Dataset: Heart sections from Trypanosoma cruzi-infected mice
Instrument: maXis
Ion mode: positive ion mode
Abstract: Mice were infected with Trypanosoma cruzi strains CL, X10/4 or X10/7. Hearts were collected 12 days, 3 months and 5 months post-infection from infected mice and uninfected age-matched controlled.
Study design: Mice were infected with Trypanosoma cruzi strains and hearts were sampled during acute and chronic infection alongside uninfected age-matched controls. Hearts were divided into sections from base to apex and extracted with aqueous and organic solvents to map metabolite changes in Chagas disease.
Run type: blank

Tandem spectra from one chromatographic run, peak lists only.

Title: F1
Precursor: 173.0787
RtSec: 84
mz_array: [149.963,149.873,138.998,131.932,131.019,125.987,111.041,109.959,108.961,108.913,107.948,102.970,95.086,84.961]
intensity_array: [1461,917,1118,917,945,2035,774,1633,1031,859,831,2263,831,10000]

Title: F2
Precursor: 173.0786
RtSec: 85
mz_array: [173.080,155.933,145.099,138.993,132.046,131.936,120.984,104.008,103.055,102.967,95.052,88.014,84.961]
intensity_array: [2612,1141,1111,691,1141,751,931,1111,1081,3184,1171,511,10000]

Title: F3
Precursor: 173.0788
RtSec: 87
mz_array: [173.076,149.943,138.992,136.931,126.998,122.007,120.949,104.005,102.968,100.937,93.067,90.900,85.945,84.959]
intensity_array: [909,936,1203,749,1177,695,1150,722,2566,989,641,535,883,10000]

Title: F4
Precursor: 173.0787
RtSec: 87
mz_array: [167.974,140.949,138.962,136.955,132.100,130.943,121.963,120.980,117.928,114.971,108.987,103.959,84.960,83.931]
intensity_array: [1165,1678,1130,1472,1335,1267,1165,2329,1096,1370,1130,1438,10000,1472]

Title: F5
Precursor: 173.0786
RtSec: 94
mz_array: [173.081,149.962,148.943,146.943,130.965,128.944,125.960,121.966,110.971,102.970,92.951,84.960,80.993]
intensity_array: [3584,1625,1000,709,500,875,1250,1208,750,5752,1708,10000,1417]

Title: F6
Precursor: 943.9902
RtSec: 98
mz_array: [943.994,769.974,735.113,718.676,701.121,683.799,607.727,506.081,486.549,419.243,375.772,311.902,301.895,247.947]
intensity_array: [10000,1021,952,1088,1088,1224,816,1803,919,850,1088,1055,1190,1361]

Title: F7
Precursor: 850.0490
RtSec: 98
mz_array: [850.054,809.012,807.999,675.982,563.947,524.180,459.108,451.950,436.951,317.929,248.923,245.939,185.950,175.993]
intensity_array: [1654,1976,10000,1912,775,646,672,969,685,737,969,1215,737,750]

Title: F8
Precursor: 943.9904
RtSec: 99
mz_array: [943.995,818.971,761.961,630.699,598.978,595.326,575.897,532.858,505.250,465.784,387.169,324.020,269.012,173.024]
intensity_array: [10000,1296,1620,1713,1991,1620,1343,1759,1759,1436,1296,1852,1528,1482]

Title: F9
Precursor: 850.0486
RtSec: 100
mz_array: [850.042,809.013,808.003,693.992,675.977,655.970,543.972,451.954,431.963,348.966,266.937,245.935,243.937,175.991]
intensity_array: [941,1840,10000,679,1212,648,742,878,679,564,753,878,627,659]

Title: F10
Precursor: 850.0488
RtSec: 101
mz_array: [809.024,808.000,807.926,675.986,563.961,508.272,432.934,411.940,337.948,317.944,248.916,247.937,245.937,92.035]
intensity_array: [1180,10000,992,2773,873,685,826,756,803,1971,602,626,3413,602]

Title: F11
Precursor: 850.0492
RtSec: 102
mz_array: [850.046,810.011,809.012,807.997,693.997,676.994,563.966,449.975,359.945,319.930,250.918,246.923,244.921,234.959]
intensity_array: [1008,672,988,10000,519,560,947,560,835,876,886,1660,804,591]

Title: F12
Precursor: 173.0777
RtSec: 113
mz_array: [173.078,137.009,131.931,130.966,128.950,120.982,114.972,103.961,102.970,97.012,90.904,89.936,84.958,80.992]
intensity_array: [830,1553,1119,1335,867,1877,1553,650,4766,1119,686,867,10000,939]

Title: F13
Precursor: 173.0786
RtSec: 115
mz_array: [173.078,148.943,145.009,126.947,123.023,115.960,114.936,108.914,102.968,102.947,97.948,86.956,85.943,84.959]
intensity_array: [1755,1131,1101,1279,1012,1279,1071,923,2024,863,1071,833,1875,10000]

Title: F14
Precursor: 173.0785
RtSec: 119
mz_array: [173.079,155.970,148.947,136.931,133.959,121.954,118.910,116.966,102.951,99.077,90.901,84.960,80.930]
intensity_array: [2340,975,1031,446,780,1170,975,947,696,724,836,10000,836]

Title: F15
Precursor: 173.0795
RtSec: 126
mz_array: [173.077,162.006,148.024,125.964,122.023,111.970,102.973,90.944,90.907,88.014,84.959,84.044,78.997,74.978]
intensity_array: [1218,1135,1512,1344,1512,1344,3152,1177,1722,1135,10000,1302,1555,1428]

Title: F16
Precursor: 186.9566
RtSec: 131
mz_array: [170.066,158.041,154.982,153.957,136.950,131.973,121.970,118.968,118.943,117.983,116.971,108.959,97.969,90.948]
intensity_array: [1367,1367,1758,1641,2812,1523,1797,4609,2695,3398,1406,1484,1484,10000]

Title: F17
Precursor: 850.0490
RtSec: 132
mz_array: [850.061,809.011,808.002,676.977,675.984,655.985,451.960,431.945,359.946,319.928,299.931,246.920,245.937,129.989]
intensity_array: [1012,1735,10000,1248,1525,828,933,670,762,1091,1183,1274,2168,762]

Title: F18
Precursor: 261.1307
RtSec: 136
mz_array: [261.131,213.018,183.980,175.062,156.044,146.898,144.087,140.988,137.095,133.103,127.076,121.022,95.062,84.959]
intensity_array: [10000,970,836,970,997,889,1240,809,1024,1186,836,1213,1186,1024]

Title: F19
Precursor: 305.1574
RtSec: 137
mz_array: [305.158,235.103,218.156,199.007,191.085,189.055,173.061,157.083,150.108,147.980,142.001,141.004,107.088,81.070]
intensity_array: [10000,1846,1769,1654,1270,1384,1885,1270,2076,1346,1423,1577,1577,1423]

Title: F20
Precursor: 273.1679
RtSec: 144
mz_array: [273.169,271.045,229.110,187.005,184.066,174.988,169.032,159.086,121.097,111.104,109.071,91.053,89.936,81.070]
intensity_array: [10000,859,1016,886,1042,886,859,859,911,859,989,964,859,911]

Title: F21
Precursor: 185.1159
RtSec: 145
mz_array: [185.117,179.045,168.985,142.080,135.968,131.968,126.967,116.970,113.962,94.066,93.067,92.947,84.959,80.057]
intensity_array: [10000,1215,912,912,718,939,856,1575,1105,1050,939,773,746,994]

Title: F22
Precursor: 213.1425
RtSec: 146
mz_array: [213.145,177.083,145.038,130.045,129.050,128.968,113.014,111.037,90.973,83.046,81.072,79.021,77.005,75.026]
intensity_array: [9189,2240,2588,1699,10000,1737,5601,5674,1583,1660,2471,2703,1428,1467]

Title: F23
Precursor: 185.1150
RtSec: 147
mz_array: [185.117,143.070,141.934,134.960,118.968,117.981,116.975,113.059,108.956,103.959,102.891,98.097,83.046,82.073]
intensity_array: [10000,536,503,552,454,763,1136,763,601,682,552,471,552,1152]

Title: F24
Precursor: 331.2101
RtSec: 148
mz_array: [331.211,329.196,239.090,234.973,211.004,202.965,194.941,189.010,184.961,179.041,173.097,166.946,147.122,134.107]
intensity_array: [10000,3616,1047,1372,1272,1920,1571,1222,2693,1122,1920,3640,1047,1222]

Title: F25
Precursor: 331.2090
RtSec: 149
mz_array: [331.211,216.026,212.949,202.965,184.956,176.937,171.013,166.946,158.929,155.069,148.995,148.934,136.981,116.062]
intensity_array: [1958,1923,1958,10000,3672,2588,2727,4475,1993,2203,1748,2238,1748,1678]

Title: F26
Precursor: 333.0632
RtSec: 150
mz_array: [333.063,231.994,212.952,202.966,194.946,184.957,172.956,171.000,166.944,119.087,100.046,99.960,92.048,84.083]
intensity_array: [10000,822,3464,1292,1703,2896,842,842,4089,1233,1116,1057,1292,1037]

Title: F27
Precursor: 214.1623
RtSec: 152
mz_array: [191.148,183.142,171.986,159.024,146.067,99.061,99.036,97.031,95.014,92.046,80.022,79.021,77.007,75.028]
intensity_array: [3855,1694,2034,2203,1991,1526,1483,3772,7544,1526,1780,10000,1483,2839]

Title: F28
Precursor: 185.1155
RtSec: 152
mz_array: [157.141,141.101,134.961,129.936,121.061,118.966,117.987,116.971,113.960,102.954,100.073,87.962,85.065,78.047]
intensity_array: [10000,3595,2813,3127,3127,2578,3281,7113,3830,4846,3203,2892,2578,3751]

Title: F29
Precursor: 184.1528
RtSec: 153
mz_array: [184.153,157.140,156.140,154.119,132.966,131.974,120.964,118.968,116.972,114.953,102.094,95.050,93.070,90.949]
intensity_array: [2442,1729,10000,848,898,1492,830,1729,2119,1000,1051,746,746,746]

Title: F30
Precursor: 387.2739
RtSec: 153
mz_array: [291.031,206.923,206.136,205.132,196.134,179.126,178.120,171.012,163.076,155.012,137.014,123.080,121.013,99.043]
intensity_array: [742,667,1030,10000,1394,788,1409,2727,757,848,879,833,1318,697]

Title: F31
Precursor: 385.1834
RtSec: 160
mz_array: [229.108,175.038,173.986,172.015,171.087,171.015,168.116,163.074,155.018,137.007,123.082,119.086,110.035,105.068]
intensity_array: [8120,1959,2000,3020,3306,10000,1959,2817,6899,5142,2693,2041,2041,2408]

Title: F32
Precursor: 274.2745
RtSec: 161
mz_array: [268.860,254.890,236.974,230.242,213.030,189.008,182.985,173.043,173.006,169.949,159.029,154.968,109.101,106.086]
intensity_array: [4115,3410,3763,3763,3763,3293,3880,5175,3175,5055,3293,3410,4233,10000]

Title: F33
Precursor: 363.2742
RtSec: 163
mz_array: [327.224,251.150,173.013,172.019,171.015,157.000,155.020,153.002,139.071,139.025,137.009,122.990,100.070,75.029]
intensity_array: [923,1694,2279,1488,10000,1526,4294,3447,998,2429,5327,1055,904,1752]

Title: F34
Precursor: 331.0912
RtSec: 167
mz_array: [212.952,204.951,202.967,195.942,194.940,186.939,184.956,172.954,170.943,166.946,164.951,150.950,148.936,95.047]
intensity_array: [3789,1246,5366,1105,2544,1807,10000,1333,1158,5981,1526,983,1685,1492]

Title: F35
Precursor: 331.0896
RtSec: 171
mz_array: [212.949,202.968,200.978,194.940,186.970,184.957,176.937,169.929,168.965,167.958,166.946,150.952,111.081,93.070]
intensity_array: [2690,10000,854,2817,886,7988,965,854,1171,1028,6646,965,823,918]

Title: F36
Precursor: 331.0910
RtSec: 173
mz_array: [249.037,245.052,235.968,212.950,202.968,196.955,194.941,184.958,166.946,150.954,148.933,129.048,91.052,88.976]
intensity_array: [1343,1517,1368,4651,2164,1940,2339,10000,8311,1816,1940,1318,1268,1244]

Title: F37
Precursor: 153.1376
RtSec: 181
mz_array: [153.140,129.947,125.113,119.950,114.090,111.089,102.957,98.082,94.944,92.900]
intensity_array: [10000,931,1201,760,1005,1005,539,760,662,760]

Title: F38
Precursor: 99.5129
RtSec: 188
mz_array: [97.009,96.010,93.956,93.006,92.952,90.948,88.006,77.998]
intensity_array: [10000,4395,2966,2417,3076,7471,8901,4395]

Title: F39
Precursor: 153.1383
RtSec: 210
mz_array: [153.138,138.919,125.059,120.034,119.958,109.014,103.950,96.079,86.949]
intensity_array: [10000,886,981,1456,728,1456,411,1044,1140]

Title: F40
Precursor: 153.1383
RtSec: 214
mz_array: [153.140,112.903,111.937]
intensity_array: [10000,523,1541]

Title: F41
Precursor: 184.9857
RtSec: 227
mz_array: [181.996,158.930,136.953,135.945,134.960,125.938,117.977,116.972,113.963,98.984,93.959,90.948,86.955,76.954]
intensity_array: [1070,977,1442,1628,1628,1209,4233,10000,1488,1209,1768,1349,1163,1442]

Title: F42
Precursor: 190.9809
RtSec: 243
mz_array: [132.082,121.967,107.058,105.964,98.952,92.940,91.054]
intensity_array: [1154,10000,1068,3333,769,1666,726]

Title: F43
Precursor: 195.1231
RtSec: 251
mz_array: [177.105,165.047,152.119,143.000,135.044,130.929,109.954,108.049,107.099,107.049]
intensity_array: [1422,1147,1284,1881,10000,1514,963,1467,551,4634]

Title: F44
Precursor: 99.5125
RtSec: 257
mz_array: [97.512,97.010,76.498,74.939]
intensity_array: [3738,10000,4299,3083]

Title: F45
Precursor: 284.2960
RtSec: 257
mz_array: [284.296,248.901,238.880,228.894,226.895,221.908,208.886,188.857,186.192,167.082,133.973,88.075,75.065,74.934]
intensity_array: [10000,1250,1958,3125,2084,1375,1958,1583,1125,1166,1208,2458,1792,1375]

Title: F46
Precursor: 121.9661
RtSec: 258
mz_array: [121.966,107.071,100.947,98.951,96.047,89.999,80.940,80.048,78.031]
intensity_array: [10000,480,906,1787,1627,1360,1067,2507,746]

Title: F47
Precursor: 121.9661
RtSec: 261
mz_array: [121.967,108.017,107.016,100.940,99.005,98.944,90.937,80.940,80.052,79.042,78.033]
intensity_array: [10000,790,2130,928,1340,2096,962,825,2510,997,1340]

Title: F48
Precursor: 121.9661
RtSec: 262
mz_array: [121.967,96.941,80.938,80.048]
intensity_array: [10000,690,1592,504]

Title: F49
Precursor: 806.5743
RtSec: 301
mz_array: [806.574,186.077,185.077,184.074,146.983,143.010,125.000,104.106,95.085,87.100,86.096,81.069]
intensity_array: [126,111,612,10000,281,125,1443,222,144,137,2139,116]

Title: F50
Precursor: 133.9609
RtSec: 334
mz_array: [133.961,132.066,123.963,120.940,120.915,116.966,106.067,105.044,96.043,95.049,92.947,92.021,89.040,79.056]
intensity_array: [2678,484,10000,1161,1097,452,2000,3096,903,2032,903,1129,871,4387]

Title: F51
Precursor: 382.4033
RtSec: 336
mz_array: [382.406,340.396,269.210,264.265,261.227,251.164,184.073,183.093,131.028,113.006,112.047,109.064,104.110,87.044]
intensity_array: [10000,767,722,1241,767,767,1941,858,745,1106,1106,812,812,970]

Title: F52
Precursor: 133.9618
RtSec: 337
mz_array: [123.964,116.973,110.962,106.064,105.045,102.944,100.951,95.049,92.904,82.936,79.054]
intensity_array: [10000,2815,842,2233,5049,906,971,1974,550,679,5825]

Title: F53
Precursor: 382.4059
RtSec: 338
mz_array: [382.404,380.331,380.291,380.220,348.283,327.030,322.150,251.114,224.124,171.070,117.983,98.985,86.096,81.057]
intensity_array: [10000,963,1465,1465,1465,879,1298,1213,1589,1799,1255,1130,1213,1589]

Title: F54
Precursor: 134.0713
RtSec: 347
mz_array: [134.070,123.964,122.961,95.050,94.064,92.900,87.101,80.056,79.054,74.938]
intensity_array: [10000,8970,714,4365,1310,476,1071,1349,8213,1548]

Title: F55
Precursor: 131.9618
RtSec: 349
mz_array: [131.964,121.965,115.965,97.011,80.937]
intensity_array: [1639,10000,668,2510,526]

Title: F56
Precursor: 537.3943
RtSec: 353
mz_array: [537.392,411.339,311.301,299.307,283.282,283.117,282.280,281.298,214.984,115.039,108.080,105.049,91.054,88.070]
intensity_array: [3726,504,346,1395,2098,514,10000,1669,514,367,336,409,472,357]

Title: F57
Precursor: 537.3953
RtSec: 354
mz_array: [537.391,500.482,452.805,310.785,296.341,284.241,283.282,282.281,281.299,199.112,165.113,115.054,99.083,85.027]
intensity_array: [6157,524,524,524,623,449,1621,10000,1646,524,486,411,436,499]

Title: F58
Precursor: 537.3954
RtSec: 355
mz_array: [537.398,357.176,336.798,309.326,299.307,283.286,282.279,281.293,255.257,254.250,215.025,199.023,98.059,96.086]
intensity_array: [3044,499,865,463,536,2083,10000,974,426,439,536,402,451,414]

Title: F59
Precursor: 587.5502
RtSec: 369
mz_array: [587.553,584.537,316.979,282.282,259.014,242.284,199.202,188.130,184.075,159.116,141.130,124.998,85.101,82.063]
intensity_array: [10000,510,420,363,385,431,329,374,533,442,385,533,374,352]

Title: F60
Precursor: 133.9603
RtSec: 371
mz_array: [123.964,121.960,110.961,110.914,107.015,106.064,105.045,95.048,92.947,91.935,82.937,79.053,77.037]
intensity_array: [10000,506,2025,791,1234,1013,2532,1836,1930,728,2532,2152,1772]

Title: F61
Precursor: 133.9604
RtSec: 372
mz_array: [133.959,123.966,121.964,110.961,110.939,107.071,106.065,105.043,100.947,95.050,92.949,92.932,82.938,79.053]
intensity_array: [2666,10000,592,660,410,1641,752,1891,569,3235,1754,706,1116,889]

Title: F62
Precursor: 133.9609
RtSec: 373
mz_array: [133.959,131.060,123.964,122.968,106.065,105.952,105.048,100.950,96.042,95.051,92.948,79.055,77.041,75.933]
intensity_array: [922,887,10000,717,2917,631,2218,1775,546,1929,2235,1365,1041,563]

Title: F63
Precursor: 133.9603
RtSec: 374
mz_array: [133.962,125.070,123.965,115.960,110.959,106.067,105.045,100.948,95.051,92.946,92.050,79.053,78.044,77.042]
intensity_array: [1216,927,10000,656,888,676,2510,1989,772,637,734,3147,753,676]

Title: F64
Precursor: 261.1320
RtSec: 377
mz_array: [261.131,259.148,238.883,230.872,215.081,210.875,192.119,192.100,190.141,173.107,160.084,154.044,134.096,80.050]
intensity_array: [10000,969,781,500,750,938,844,938,1312,938,1188,656,1438,1125]

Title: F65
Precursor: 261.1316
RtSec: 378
mz_array: [261.130,246.905,243.051,238.006,228.905,164.974,147.102,135.086,133.973,131.084,111.077]
intensity_array: [10000,1493,798,903,2014,1354,1632,1007,764,451,1284]

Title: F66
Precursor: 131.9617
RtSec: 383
mz_array: [131.961,123.951,121.966,106.062,98.950,97.009,92.954,92.904,91.053,86.097,79.053,74.963]
intensity_array: [1995,618,10000,506,604,506,337,450,520,2289,464,295]

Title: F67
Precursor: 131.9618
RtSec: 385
mz_array: [131.965,121.966,108.940,106.951,103.953,98.949,86.098]
intensity_array: [1157,10000,128,269,199,1227,619]

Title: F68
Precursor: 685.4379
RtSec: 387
mz_array: [685.435,643.479,611.419,496.268,494.194,383.145,378.228,367.188,359.149,327.082,257.974,226.105,184.075,87.045]
intensity_array: [10000,222,211,296,296,302,228,217,211,479,268,228,382,433]

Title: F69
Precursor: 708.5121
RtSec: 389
mz_array: [663.456,607.392,552.333,551.329,496.269,495.267,440.207,439.204,384.146,383.141,328.082,327.079,251.047,147.117]
intensity_array: [3103,3972,1823,4209,2947,9775,2408,8711,1611,7988,2181,10000,3474,2051]

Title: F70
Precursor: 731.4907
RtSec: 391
mz_array: [729.561,729.048,688.464,687.441,686.443,495.268,439.195,422.261,383.140,335.215,184.072,97.063,87.044,86.095]
intensity_array: [1371,1464,1901,8130,10000,1464,1401,1121,1744,1152,2678,1184,1246,1090]

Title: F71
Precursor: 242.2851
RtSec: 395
mz_array: [242.286,201.078,200.203,179.059,155.038,147.043,137.049,132.968,130.074,113.016,101.014,93.077,92.952,84.025]
intensity_array: [10000,610,549,915,610,833,549,529,712,1240,854,630,813,772]

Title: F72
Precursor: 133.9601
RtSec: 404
mz_array: [124.981,124.960,123.963,110.947,108.944,106.067,105.046,100.947,92.949,91.101,82.933,79.054,77.038]
intensity_array: [259,518,10000,691,907,713,3953,562,1512,302,734,3757,562]

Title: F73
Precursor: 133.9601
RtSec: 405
mz_array: [133.962,123.964,122.964,109.011,106.070,105.045,104.058,100.951,98.006,95.057,90.001,89.041,79.055,77.034]
intensity_array: [1900,10000,1111,1228,1023,3977,1432,3304,1141,1053,1082,1872,3568,1082]

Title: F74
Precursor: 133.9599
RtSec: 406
mz_array: [133.961,123.965,115.966,105.044,100.949,95.047,93.048,92.947,91.051,82.939,79.054,78.053,77.039,74.938]
intensity_array: [1442,10000,872,2402,1761,641,712,854,1299,908,1869,641,1388,712]

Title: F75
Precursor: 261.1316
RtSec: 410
mz_array: [261.131,189.149,161.081,137.088,116.971,97.012]
intensity_array: [10000,1187,881,881,542,1288]

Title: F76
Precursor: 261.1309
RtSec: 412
mz_array: [261.132,259.149,249.914,246.904,225.986,216.174,216.137,204.142,188.089,176.140,133.098,126.057,102.943,83.060]
intensity_array: [10000,880,1056,939,381,1642,557,821,909,1261,821,323,1027,469]

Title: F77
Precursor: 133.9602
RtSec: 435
mz_array: [133.957,123.964,122.975,118.966,106.065,105.952,105.046,104.050,100.951,92.051,82.935,80.942,79.056,74.940]
intensity_array: [400,10000,800,600,1083,417,3218,400,667,634,600,617,1300,667]

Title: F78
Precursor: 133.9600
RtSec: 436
mz_array: [133.957,123.964,120.917,108.947,106.063,105.043,100.947,95.049,94.052,92.929,79.054,77.039]
intensity_array: [1182,10000,721,501,581,1182,3247,1062,962,301,4148,762]

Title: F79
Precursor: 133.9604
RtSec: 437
mz_array: [133.960,123.965,118.062,117.961,108.008,106.057,105.045,104.053,100.949,95.049,94.039,82.937,79.054,74.938]
intensity_array: [476,10000,565,461,640,625,1428,893,699,1146,506,759,1920,923]

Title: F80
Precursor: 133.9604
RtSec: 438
mz_array: [124.969,123.965,122.970,107.074,107.054,106.065,105.042,100.947,98.949,98.011,95.048,92.905,79.056,78.040]
intensity_array: [671,10000,1008,671,728,877,3152,1008,784,840,1586,840,2313,671]

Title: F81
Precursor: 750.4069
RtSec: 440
mz_array: [712.383,711.382,710.384,709.382,695.352,694.352,693.353,487.178,471.155,333.065,331.146,269.099,219.091,147.117]
intensity_array: [1377,4897,3340,10000,2064,1163,3501,1143,1876,1412,3660,905,1432,1295]

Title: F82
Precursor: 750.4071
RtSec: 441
mz_array: [712.378,711.383,710.383,709.379,695.343,693.355,655.313,487.181,471.149,331.147,269.099,219.097,191.142,147.116]
intensity_array: [856,4531,4602,10000,1366,3142,775,793,1212,1823,712,880,823,1572]

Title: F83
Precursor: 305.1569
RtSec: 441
mz_array: [305.156,303.310,291.176,273.136,267.126,216.128,209.909,188.107,148.108,137.077,136.056,118.090,118.056,95.950]
intensity_array: [10000,1285,803,923,1044,1366,1486,1687,1245,1205,803,1326,844,1285]

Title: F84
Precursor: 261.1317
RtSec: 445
mz_array: [261.131,259.110,243.170,221.153,209.950,192.875,190.146,177.080,164.106,147.075,146.956,135.103,122.066,77.004]
intensity_array: [10000,2832,874,1049,1014,1014,1294,664,1189,1119,1504,874,1189,1399]

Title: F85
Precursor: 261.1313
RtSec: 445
mz_array: [261.132,228.901,204.052,203.103,177.057,175.112,162.122,147.075,146.076,131.058,121.965,116.972,83.086,79.054]
intensity_array: [10000,1210,1174,1210,1139,961,1423,1210,1388,1317,1317,1317,1246,1317]

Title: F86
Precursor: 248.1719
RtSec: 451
mz_array: [228.896,192.173,189.117,176.079,161.109,150.124,148.087,140.104,133.078,125.088,124.087,107.060,95.060,84.066]
intensity_array: [449,473,733,485,497,650,1371,425,520,1241,10000,910,497,579]

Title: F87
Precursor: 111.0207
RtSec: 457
mz_array: [107.074,107.008,106.056,106.015,103.930,102.956,100.945,97.075,97.010,88.005,79.000,74.936]
intensity_array: [416,905,440,2469,416,660,464,1052,10000,2593,1370,538]

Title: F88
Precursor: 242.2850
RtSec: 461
mz_array: [242.284,230.885,208.884,196.996,196.125,174.990,147.994,130.055,129.047,128.141,121.080,119.087,113.034,77.036]
intensity_array: [10000,1931,1207,759,828,966,1138,897,1069,1104,1207,966,931,1414]

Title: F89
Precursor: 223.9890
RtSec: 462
mz_array: [200.969,177.958,156.981,134.957,133.963,132.957,125.071,124.085,120.079,114.948,110.973,103.959,85.915,84.044]
intensity_array: [1993,2668,1801,1190,2316,10000,1093,1287,1350,1158,1350,1865,1350,2025]

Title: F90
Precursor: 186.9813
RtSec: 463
mz_array: [150.969,129.970,128.965,128.142,122.936,120.962,119.973,118.968,117.981,116.974,110.972,104.960,92.949,83.062]
intensity_array: [775,865,1048,775,1002,797,2209,10000,1572,2323,797,820,775,843]

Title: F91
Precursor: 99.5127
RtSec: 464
mz_array: [97.007,93.008,92.950,80.940]
intensity_array: [10000,1805,4722,4028]
